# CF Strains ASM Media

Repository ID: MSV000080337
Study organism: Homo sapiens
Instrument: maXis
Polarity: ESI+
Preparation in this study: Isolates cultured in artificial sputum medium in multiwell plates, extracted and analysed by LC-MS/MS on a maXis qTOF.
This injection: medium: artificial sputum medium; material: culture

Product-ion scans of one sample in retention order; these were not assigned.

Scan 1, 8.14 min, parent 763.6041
tall [>40%] | 184.073
medium [10-40%] | 185.074
short [<10%] | 86.099	123.122	163.848	204.085	271.204	281.844	338.272	355.295	363.332	463.282	498.267	535.188	550.602	601.518	607.703	624.498	626.512	722.486	759.573	760.581

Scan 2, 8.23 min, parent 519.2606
tall [>40%] | 519.259
medium [10-40%] | 86.098	107.092	168.109
short [<10%] | 121.101	125.069	137.096	177.108	196.055	198.859	240.126	251.049	307.104	307.205	368.301	447.342	460.398	503.334	503.472	516.368	516.540	517.267

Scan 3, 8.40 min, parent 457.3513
tall [>40%] | 457.350
medium [10-40%] | 106.062	140.066	168.079	172.029	185.080	189.038	196.077	283.210	297.719	360.779	369.049
short [<10%] | 121.064	135.009	144.089	179.037	182.098	261.140	313.202	372.256	383.351	438.339

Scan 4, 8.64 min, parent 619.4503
tall [>40%] | 80.964	117.091	118.093	137.110	175.131	228.897	253.133	353.944	376.703	431.913	460.390	479.383	491.338	510.279	540.021	552.188	569.455
medium [10-40%] | 242.284	243.278	341.302	378.325	619.456

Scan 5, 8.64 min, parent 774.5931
tall [>40%] | 184.074
medium [10-40%] | 247.244	264.265	265.252	339.285	575.564
short [<10%] | 97.067	125.000	127.127	147.111	153.131	252.283	274.102	280.234	297.184	317.254	330.331	562.538	605.551	633.569	676.628	677.483

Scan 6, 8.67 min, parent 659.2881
tall [>40%] | 659.286
medium [10-40%] | 122.108	184.080	190.042	313.315	325.274	341.178	406.748	518.408	519.486	521.422	581.213	583.255	607.374	639.313	647.290
short [<10%] | 97.026	272.173	462.256	476.346	503.334	582.225

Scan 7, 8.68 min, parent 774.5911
tall [>40%] | 184.074
medium [10-40%] | 89.068	152.152	155.182	183.905	185.080	195.004	204.088	235.907	256.080	390.367	496.339	553.264	575.573	577.682	592.577	599.499	630.561	633.586	659.317	772.479	774.584

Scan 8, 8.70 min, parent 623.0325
tall [>40%] | 475.999	477.993	540.009	623.030
medium [10-40%] | 82.947	117.089	133.090	160.044	169.000	198.151	215.057	221.154	223.136	252.274	269.935	287.944	290.212	332.002	421.028	455.995	467.300	479.005

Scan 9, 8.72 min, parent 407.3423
tall [>40%] | 184.074	407.341
medium [10-40%] | 78.964	103.044	104.106	147.109	264.267	346.792
short [<10%] | 81.073	101.062	120.124	125.000	182.086	185.017	215.033	265.269	300.276	307.101	308.251	336.228	405.178	405.378

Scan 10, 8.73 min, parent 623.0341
tall [>40%] | 184.070	264.269	455.985	476.007	477.990	540.006	558.023	574.380
medium [10-40%] | 101.008	202.107	240.228	247.992	250.254	265.910	280.227	290.201	391.967	413.972	416.337	416.957	620.427	620.466

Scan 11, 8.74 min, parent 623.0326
tall [>40%] | 540.008	623.041
medium [10-40%] | 125.991	165.136	182.976	225.987	247.198	264.269	265.275	279.835	333.950	351.022	393.987	439.382	475.994	477.987	503.370	505.298	529.418	539.344	558.010	565.766

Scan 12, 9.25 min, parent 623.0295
tall [>40%] | 393.972	540.003	558.014	623.033
medium [10-40%] | 95.084	125.989	127.991	145.071	208.022	242.284	246.922	311.961	331.951	373.953	381.319	391.211	413.974	457.005	477.990	540.100	567.985	621.362

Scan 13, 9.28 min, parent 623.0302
tall [>40%] | 57.962	172.979	184.072	184.104	190.103	241.026	290.924	331.958	413.982	433.327	477.989	558.020	619.374	623.031
medium [10-40%] | 168.006	325.274	325.299	370.356	382.310	396.276	540.008	620.360

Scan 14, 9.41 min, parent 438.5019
tall [>40%] | 438.504
medium [10-40%] | 99.041	123.120	162.072	165.092	188.023	207.089	214.264	221.225	242.275	323.230	326.304	377.313	405.386	422.329	436.395
short [<10%] | 151.150	228.131	230.078	240.240	277.211	335.146

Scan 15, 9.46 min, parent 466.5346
tall [>40%] | 466.533
medium [10-40%] | 242.288
short [<10%] | 128.072	184.072	201.060	227.032	232.003	233.188	243.288	250.088	284.262	313.322	330.024	333.188	336.281	337.140	339.308	353.806	368.347	416.816	449.304	464.203

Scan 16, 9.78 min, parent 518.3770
tall [>40%] | 361.192	417.254
medium [10-40%] | 109.064	148.055	165.161	182.095	217.154	228.020	242.297	249.064	299.306	304.029	305.131	361.274	362.200	371.244	418.262	473.316	475.318	515.364	515.515	516.490

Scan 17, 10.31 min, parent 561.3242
tall [>40%] | 282.280	310.311	561.326
medium [10-40%] | 281.292	299.305	309.323	327.339	363.166	515.315	559.388	559.517
short [<10%] | 120.087	121.067	141.143	163.902	282.328	288.146	309.862	327.375	515.366	544.462	559.608

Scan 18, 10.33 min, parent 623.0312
tall [>40%] | 264.268	282.277	413.978	455.203	475.994	511.260	540.005	567.319	620.367	621.371	623.034
medium [10-40%] | 232.984	247.260	265.280	267.954	310.937	331.980	345.805	411.424	415.970	456.195	558.018

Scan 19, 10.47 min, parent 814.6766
tall [>40%] | 184.073
medium [10-40%] | 146.986	185.069	197.120	264.275	265.276	616.600	617.606	635.615
short [<10%] | 101.098	104.112	117.094	135.079	250.179	282.272	324.282	334.299	506.344	629.545	632.646	718.542	727.474

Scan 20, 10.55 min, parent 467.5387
tall [>40%] | 467.540
medium [10-40%] | 84.995	97.106	115.073	117.054	124.082	133.088	181.120	193.066	212.239	242.289	252.998	282.282	282.312	308.126	322.347	326.305	341.214	368.351	414.292	442.396	464.430

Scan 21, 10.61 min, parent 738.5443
tall [>40%] | 738.548
medium [10-40%] | 164.009	184.074	313.277	577.513	599.497	619.528	735.452	736.452
short [<10%] | 113.094	118.095	157.123	175.135	264.256	269.226	441.359	458.191	507.324	600.508	615.492	695.450	697.464

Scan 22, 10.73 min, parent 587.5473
tall [>40%] | 587.546
medium [10-40%] | 473.309	585.470
short [<10%] | 99.081	120.056	202.110	233.170	301.317	313.195	331.205	366.305	403.172	421.227	427.295	428.779	488.307	521.598	537.535	565.378	577.299	584.615	585.431

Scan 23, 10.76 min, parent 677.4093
tall [>40%] | 677.404
medium [10-40%] | 95.088	128.949	140.113	149.019	264.269	277.217	282.277	284.291	292.301	317.300	405.358	495.268	506.398	595.232	607.409	616.531	621.417	674.640	675.478	675.526	675.642

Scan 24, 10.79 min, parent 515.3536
tall [>40%] | 515.354
medium [10-40%] | 106.084	176.068	219.881	254.283	274.278	278.188	283.263	320.790	341.787	345.272	355.197	357.227	363.173	372.168	381.799	426.798	445.239	455.371	467.334	469.298	513.470

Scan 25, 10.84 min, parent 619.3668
tall [>40%] | 619.366
medium [10-40%] | 78.112	175.994	223.094	234.994	247.120	267.169	291.947	306.940	313.005	337.242	362.306	368.244	431.323	527.979	540.012	559.020	574.366	615.689	616.585	617.469	617.520

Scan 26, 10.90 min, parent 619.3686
tall [>40%] | 619.370
medium [10-40%] | 93.073	133.108	233.173	236.238	264.269	314.671	330.982	336.947	351.954	380.134	384.226	395.968	418.360	438.820	443.040	446.410	491.229	558.039	560.526	564.935	573.369

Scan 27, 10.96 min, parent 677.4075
tall [>40%] | 677.408
medium [10-40%] | 117.088	176.134	197.111	209.122	292.314	339.179	397.120	408.277	434.371	439.199	462.354	507.343	673.624	675.449	675.516
short [<10%] | 107.045	264.269	289.112	409.342	433.406	549.317

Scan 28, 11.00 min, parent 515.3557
tall [>40%] | 515.353
medium [10-40%] | 123.119	217.152	225.097	229.228	241.237	255.282	263.862	284.278	307.167	336.807	457.358	459.256	513.409
short [<10%] | 195.001	244.841	274.270	283.268	347.141	386.168	413.014	512.563

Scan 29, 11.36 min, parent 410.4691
tall [>40%] | 410.466
medium [10-40%] | 104.992	107.970	149.019	175.037	181.950	219.047	233.069	266.999	301.161	361.137
short [<10%] | 93.076	172.974	189.040	212.211	214.252	235.756	269.014	301.717	349.109	353.371	408.191

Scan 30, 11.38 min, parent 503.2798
tall [>40%] | 503.281
medium [10-40%] | 90.976	183.059	196.868	203.174	208.984	218.918	220.956	235.171	249.183	264.984	268.285	319.133	399.226	425.075	448.419	457.272	458.275	459.276	488.351	500.364	501.515

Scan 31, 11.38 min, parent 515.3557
tall [>40%] | 515.358
medium [10-40%] | 135.007	177.010	177.050	226.950	227.102	240.243	256.265	258.264	283.176	308.796	325.816	326.814	337.797	345.232	349.017	351.823	381.807	388.249	471.179	510.818	512.493

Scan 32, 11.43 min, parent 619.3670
tall [>40%] | 619.368
medium [10-40%] | 111.114	115.077	156.142	176.128	216.922	264.273	282.274	292.093	293.301	348.141	415.966	417.197	477.991	490.127	500.083	536.379	559.536	561.339	574.359	602.617	617.474

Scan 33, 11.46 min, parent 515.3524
tall [>40%] | 515.355
medium [10-40%] | 107.966	132.991	133.092	136.048	225.109	256.269	260.274	283.263	283.294	284.298	285.822	287.131	335.102	336.796	361.372	408.799	411.271	461.414	473.257	483.784	513.432

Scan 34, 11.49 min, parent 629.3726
tall [>40%] | 629.372
medium [10-40%] | 80.950	177.116	184.075	220.212	256.968	371.279	441.213	462.294	477.387	487.820	489.331	553.081	585.419	626.297
short [<10%] | 293.154	308.258	349.292	390.249	428.240	515.050	626.442

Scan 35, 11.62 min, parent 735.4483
tall [>40%] | 735.453
medium [10-40%] | 101.065	124.126	125.069	164.008	164.929	179.114	184.074	385.301	399.003	406.311	409.478	439.219	497.273	528.480	531.372	597.491	599.483	615.494	689.462	733.399	733.578

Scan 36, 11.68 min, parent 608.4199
tall [>40%] | 608.420
short [<10%] | 137.036	206.920	213.128	217.096	242.263	242.851	251.164	268.320	272.898	273.250	281.226	282.281	283.277	293.205	308.297	311.330	532.308	543.669	545.357	606.322	606.591

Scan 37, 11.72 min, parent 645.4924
tall [>40%] | 608.420
medium [10-40%] | 264.273
short [<10%] | 133.090	190.915	242.277	250.877	253.295	266.929	282.277	342.151	343.222	427.850	474.327	476.321	528.559	576.478	581.304	591.335	608.526	609.418	612.780	627.577

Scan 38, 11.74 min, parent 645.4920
tall [>40%] | 608.421
medium [10-40%] | 216.925	264.271
short [<10%] | 128.153	194.985	215.829	264.327	282.277	305.184	311.295	334.927	364.249	371.156	371.244	389.154	423.007	509.359	587.538	599.303	608.354	608.627	609.492

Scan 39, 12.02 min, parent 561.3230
tall [>40%] | 559.382
medium [10-40%] | 121.088	210.236	280.265	284.301	310.310	318.806	515.316	516.323	559.521	561.325
short [<10%] | 180.171	281.299	383.099	401.206	457.287	493.331	519.000	519.403	537.000	558.559	559.635

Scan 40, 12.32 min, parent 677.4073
tall [>40%] | 677.406
medium [10-40%] | 154.092	195.104	218.922	247.251	247.820	248.863	252.268	264.270	286.838	292.294	404.310	475.353	559.519	623.391	632.637	636.999	673.649	674.657	675.451	675.518
short [<10%] | 476.953

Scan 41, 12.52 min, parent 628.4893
tall [>40%] | 560.505	561.502
medium [10-40%] | 115.037	140.150	175.096	193.093	226.869	560.569	562.512	612.608	626.596	626.631
short [<10%] | 158.959	208.886	252.271	340.359	341.192	343.027	363.275	409.261	421.900	463.175

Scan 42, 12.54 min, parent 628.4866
tall [>40%] | 560.500
medium [10-40%] | 561.504	562.502
short [<10%] | 124.044	135.007	148.963	157.127	163.118	200.021	233.904	254.850	256.805	273.023	295.203	359.224	372.294	399.209	453.510	534.327	560.758	563.540	572.385

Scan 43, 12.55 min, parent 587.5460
tall [>40%] | 587.547
medium [10-40%] | 88.039	90.975	123.111	123.991	238.051	249.179	281.119	345.209	372.336	392.344	400.358	425.394	429.281	458.336	504.257	527.813	531.395	545.342	585.292	585.517	585.605

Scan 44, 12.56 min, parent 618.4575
tall [>40%] | 560.499	561.505
medium [10-40%] | 199.091	203.216	241.137	284.294	290.925	311.291	354.934	398.348	416.429	452.460	478.233	490.306	540.008	544.349	561.379	562.488	573.359	573.469	615.576	616.577

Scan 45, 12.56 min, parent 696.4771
tall [>40%] | 560.501	561.505
medium [10-40%] | 200.114	255.148	261.082	261.165	421.299	475.278	515.315	538.590	560.396	561.602	563.516	565.391	693.465	694.626
short [<10%] | 209.098	288.158	312.295	353.371	362.271	561.654

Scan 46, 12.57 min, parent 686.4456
tall [>40%] | 560.500
medium [10-40%] | 117.095	133.094	157.122	177.108	243.963	561.505	641.480
short [<10%] | 221.233	243.179	300.289	311.305	321.227	557.971	563.502	564.385	570.707	601.596	619.361	619.420	683.579	684.575

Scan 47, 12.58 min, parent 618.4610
tall [>40%] | 560.501	615.582
medium [10-40%] | 75.985	80.946	151.847	161.086	163.119	199.165	218.918	280.260	332.331	376.294	401.222	540.028	558.583	561.503	562.513	582.877	602.036	612.505	616.402	616.593

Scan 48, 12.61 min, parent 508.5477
tall [>40%] | 508.551
medium [10-40%] | 256.270
short [<10%] | 88.077	106.951	123.116	175.041	235.105	242.081	242.282	244.860	257.314	272.279	278.017	281.288	282.285	282.315	283.258	283.820	284.297	324.992	326.338	492.554

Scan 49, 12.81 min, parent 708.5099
tall [>40%] | 551.328	607.391	663.456
medium [10-40%] | 289.927	469.938	495.266	496.263	552.334	608.388	640.873	664.457	665.450	704.977	708.504
short [<10%] | 206.894	232.897	487.311	494.176	500.057	553.341	554.340	586.593

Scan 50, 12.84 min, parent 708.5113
tall [>40%] | 551.328	552.334	607.393	608.393	663.450
medium [10-40%] | 87.046	184.072	439.209	495.267	495.327	496.266	553.334	664.456	665.460	708.510
short [<10%] | 373.223	383.143	422.975	497.270	550.289	609.396	705.445

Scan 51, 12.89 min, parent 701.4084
tall [>40%] | 184.072	663.455	701.408
medium [10-40%] | 86.096	115.073	125.002	185.077	191.027	205.114	258.155	287.178	311.295	316.189	353.229	448.996	495.387	561.518	570.318	607.410	645.632	664.467	687.479

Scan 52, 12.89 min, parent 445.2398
tall [>40%] | 399.231	445.242
medium [10-40%] | 90.981	191.156	197.111	235.092	237.141	262.044	266.023	276.093	290.099	325.658	337.997	341.194	353.673	355.119	357.186	400.243	435.108
short [<10%] | 367.093	387.204	443.295

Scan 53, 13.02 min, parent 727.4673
tall [>40%] | 685.437	686.440
medium [10-40%] | 687.441
short [<10%] | 688.449

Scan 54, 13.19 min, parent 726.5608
tall [>40%] | 685.436	686.441
medium [10-40%] | 542.490	543.492	666.484	687.451
short [<10%] | 86.099	120.968	146.984	192.023	216.928	265.268	307.899	364.276	402.829	408.325	410.876	542.576	627.536	667.485	668.487	723.672

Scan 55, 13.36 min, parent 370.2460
tall [>40%] | 124.089
medium [10-40%] | 95.020	107.051	125.071	125.109	145.049	148.087	166.980	174.071	174.092	187.121	218.868	227.873	258.977	325.339	368.175	368.417
short [<10%] | 70.086	171.094	174.985	184.077	269.267

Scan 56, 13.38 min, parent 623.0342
tall [>40%] | 477.992	540.007	623.034
medium [10-40%] | 157.846	245.865	289.998	293.018	309.030	311.954	351.974	374.023	415.971	475.997	478.665	478.990	496.946	512.815	517.340	541.701	558.013	559.015	604.033

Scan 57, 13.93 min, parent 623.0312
tall [>40%] | 540.008	623.031
medium [10-40%] | 244.933	269.944	289.946	332.933	351.958	352.950	353.955	355.055	393.976	395.958	398.971	413.974	415.968	435.274	455.983	475.990	477.989	480.976	541.003	558.009
